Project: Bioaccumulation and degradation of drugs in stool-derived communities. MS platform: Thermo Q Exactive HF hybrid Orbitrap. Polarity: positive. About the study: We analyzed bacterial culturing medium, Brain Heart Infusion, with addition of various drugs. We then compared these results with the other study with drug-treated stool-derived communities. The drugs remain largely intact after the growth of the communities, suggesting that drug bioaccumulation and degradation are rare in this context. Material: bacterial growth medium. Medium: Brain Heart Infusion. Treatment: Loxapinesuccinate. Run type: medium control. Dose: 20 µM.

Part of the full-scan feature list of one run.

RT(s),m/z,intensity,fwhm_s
20,72.081,3.3e6,5
20,464.723,3.0e6,1
20,238.228,2.7e6,1
20,115.123,2.6e6,1
20,140.962,2.5e6,1
20,233.915,2.3e6,1
20,142.959,2.3e6,2
20,88.076,2.2e6,1
20,111.969,2.1e6,1
20,145.979,1.5e6,1
20,366.798,1.5e6,1
20,286.892,1.4e6,2
20,100.932,1.2e6,2
20,98.097,9.8e5,1
20,96.081,9.6e5,2
20,95.974,9.2e5,2
20,462.727,9.0e5,1
20,259.894,8.8e5,1
20,130.098,8.5e5,2
20,212.074,7.6e5,1
20,114.964,7.3e5,2
20,338.803,5.9e5,1
20,96.962,5.7e5,3
20,368.793,5.1e5,2
20,112.956,4.7e5,2
20,147.013,4.5e5,1
20,96.972,4.4e5,3
20,114.956,4.2e5,2
20,131.930,4.2e5,1
20,99.011,4.0e5,2
20,117.960,3.7e5,1
20,98.970,3.3e5,2
20,197.128,3.3e5,2
21,285.894,4.2e6,2
21,336.803,3.3e6,2
21,118.065,2.9e6,7
21,72.938,2.0e6,3
21,505.749,1.9e6,2
21,303.904,1.6e6,2
21,364.798,1.6e6,2
21,405.824,1.4e6,3
21,313.144,1.3e6,13
21,145.954,1.3e6,2
21,332.911,1.2e6,3
21,161.970,1.1e6,2
21,128.951,1.1e6,5
21,142.991,1.0e6,5
21,327.918,9.2e5,3
21,291.885,8.3e5,2
21,130.967,8.1e5,3
21,116.972,8.1e5,1
21,107.518,7.4e5,3
21,503.754,6.5e5,2
21,334.807,5.7e5,2
21,147.977,5.5e5,1
21,314.850,5.5e5,2
21,98.962,5.3e5,2
21,158.972,5.2e5,1
21,70.066,5.1e5,5
21,304.903,5.0e5,2
21,163.965,4.9e5,2
21,623.684,4.8e5,2
21,277.905,4.8e5,1
21,210.059,4.4e5,2
21,437.814,4.4e5,2
21,108.518,4.2e5,1
21,100.957,3.7e5,2
21,86.097,3.0e6,2
21,140.996,2.8e6,6
21,326.920,2.6e6,3
21,330.916,2.5e6,3
21,180.160,1.7e6,13
21,188.979,9.9e5,6
21,129.959,6.5e5,8
21,377.829,6.2e5,2
21,177.980,4.7e5,6
21,218.154,3.6e5,5
21,60.045,1.6e6,2
21,110.522,1.5e6,2
21,692.345,1.0e6,2
21,536.166,9.5e5,2
21,708.512,6.9e5,2
21,279.159,6.4e5,3
21,125.972,4.7e5,8
21,663.454,4.3e5,2
22,107.071,9.9e5,13
22,680.480,8.2e5,2
22,355.876,6.2e5,3
22,654.332,5.6e5,2
22,207.124,4.8e5,5
22,185.983,3.8e5,6
22,329.918,2.2e6,3
22,403.233,2.2e6,2
22,125.071,1.9e6,3
22,166.098,1.8e6,3
22,488.194,1.5e6,2
22,448.291,1.3e6,2
22,433.819,1.1e6,2
22,490.192,6.7e5,2
22,475.311,5.5e5,2
